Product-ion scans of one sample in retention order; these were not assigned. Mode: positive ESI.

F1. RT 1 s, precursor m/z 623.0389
strong (>30%): 477.990 540.006 623.032
medium (5-30%): 393.972 413.978 415.973 455.988 475.995 541.009 558.017

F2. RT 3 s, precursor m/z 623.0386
strong (>30%): 477.989 540.006 623.032
medium (5-30%): 393.971 413.977 415.972 455.987 475.993 541.008 558.017

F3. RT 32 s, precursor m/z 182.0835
strong (>30%): 91.055
medium (5-30%): 65.039 77.039 95.049 97.969 105.045 107.049 119.049 123.045 136.078

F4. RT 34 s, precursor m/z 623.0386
strong (>30%): 477.988 540.006 558.017 623.032
medium (5-30%): 393.971 413.977 415.974 455.987 475.994 541.011

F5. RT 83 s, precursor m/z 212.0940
strong (>30%): 105.057 120.080 148.075 176.070
medium (5-30%): 79.051 92.050 93.070 103.055 120.044 133.051

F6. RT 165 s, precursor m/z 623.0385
strong (>30%): 540.006 558.016 623.031
medium (5-30%): 331.954 393.971 413.977 455.988 475.993 477.991 541.007

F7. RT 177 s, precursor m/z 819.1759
strong (>30%): 429.060 447.072
medium (5-30%): 218.043 385.074 386.066 403.079 430.063 448.074 449.075 624.113

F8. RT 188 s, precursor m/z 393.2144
strong (>30%): 216.087 393.211
medium (5-30%): 120.079 217.094 230.108 235.126 240.089 300.097 330.159
weak (<5%): 277.109

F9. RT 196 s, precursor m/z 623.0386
strong (>30%): 477.988 540.006 623.033
medium (5-30%): 393.971 413.976 415.973 455.987 475.990 541.008 558.017

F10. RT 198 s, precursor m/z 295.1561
strong (>30%): 258.077
medium (5-30%): 146.063 170.058 171.065 172.076 214.086 230.081 259.080 275.103 276.089

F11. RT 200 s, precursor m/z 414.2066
strong (>30%): 138.092 255.114 260.091 273.124
medium (5-30%): 108.045 124.076 139.094 200.071 274.128 277.120

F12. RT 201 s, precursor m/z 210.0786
strong (>30%): 80.050 108.045 136.039
medium (5-30%): 92.050 192.065
weak (<5%): 109.028 109.049 110.059 137.043 164.069

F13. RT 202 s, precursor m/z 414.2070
strong (>30%): 138.091 260.091 273.123
medium (5-30%): 168.063 200.071 227.118 255.115 256.115 274.126 277.120

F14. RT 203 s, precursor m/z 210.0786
strong (>30%): 80.050 108.044 136.039
medium (5-30%): 92.050 110.059 192.066
weak (<5%): 65.037 81.033 109.027 137.043

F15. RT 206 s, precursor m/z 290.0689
strong (>30%): 185.048 201.042 213.042 216.066 229.038 244.062 272.055
medium (5-30%): 117.057 184.038 188.071

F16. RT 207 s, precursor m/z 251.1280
strong (>30%): 111.008 139.003
medium (5-30%): 68.998 112.011 115.039 133.049 157.013 157.052 251.124
weak (<5%): 129.018

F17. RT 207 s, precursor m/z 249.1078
strong (>30%): 68.997 111.008 139.004
medium (5-30%): 190.992
weak (<5%): 87.009 140.007

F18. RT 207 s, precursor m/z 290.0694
strong (>30%): 185.048 201.042 216.065 244.060 272.057
medium (5-30%): 156.044 184.038 188.070 200.070 229.040

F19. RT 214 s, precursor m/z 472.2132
strong (>30%): 299.104 300.107 317.113
medium (5-30%): 120.080 136.077 138.093 164.068 182.086 281.094 318.116

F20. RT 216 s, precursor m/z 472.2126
strong (>30%): 299.104 317.114
medium (5-30%): 124.076 138.091 281.092 300.106 318.118 335.125
weak (<5%): 183.089 301.112

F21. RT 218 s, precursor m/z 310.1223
strong (>30%): 130.066 292.108
medium (5-30%): 108.044 131.069 136.040 293.112
weak (<5%): 80.049 132.080 157.078 236.115

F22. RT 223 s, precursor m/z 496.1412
strong (>30%): 162.055 180.066 299.065 317.077
medium (5-30%): 163.059 181.067 281.057 300.071
weak (<5%): 318.079 476.106

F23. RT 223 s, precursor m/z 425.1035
strong (>30%): 255.113 273.123 389.075
medium (5-30%): 138.089 162.055 182.086 227.117 361.087 390.082 407.088

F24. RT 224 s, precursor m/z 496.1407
strong (>30%): 162.056 180.066 299.066 317.076
medium (5-30%): 163.059 181.069 281.057 300.068 318.081
weak (<5%): 282.058

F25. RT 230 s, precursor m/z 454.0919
strong (>30%): 400.057
medium (5-30%): 316.075 372.064 393.149 401.060 418.069 419.069 420.158 421.137 439.149

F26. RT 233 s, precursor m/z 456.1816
strong (>30%): 221.081
medium (5-30%): 137.058 177.057 283.076 301.081 393.143 400.056 417.142 418.069 421.140

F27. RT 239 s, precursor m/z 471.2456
strong (>30%): 355.266 420.158
medium (5-30%): 133.102 145.102 159.118 356.266 360.135 402.147 438.165 439.171

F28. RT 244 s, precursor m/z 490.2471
strong (>30%): 251.092
medium (5-30%): 137.062 175.040 252.094
weak (<5%): 120.079 207.069 251.030 253.095 431.165 456.099

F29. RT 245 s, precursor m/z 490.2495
strong (>30%): 251.091
medium (5-30%): 137.059 175.039 207.065 252.098
weak (<5%): 120.080 124.076 180.102 249.114 264.091

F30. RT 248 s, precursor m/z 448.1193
strong (>30%): 412.093 430.104
medium (5-30%): 356.109 384.098 413.098 431.104 448.118
weak (<5%): 237.112 261.056 414.098

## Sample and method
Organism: Homo sapiens
Instrument: maXis
Preparation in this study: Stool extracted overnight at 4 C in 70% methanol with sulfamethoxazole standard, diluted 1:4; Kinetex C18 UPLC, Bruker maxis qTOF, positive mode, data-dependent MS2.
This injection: material: feces; clinical group: ulcerative colitis
Title: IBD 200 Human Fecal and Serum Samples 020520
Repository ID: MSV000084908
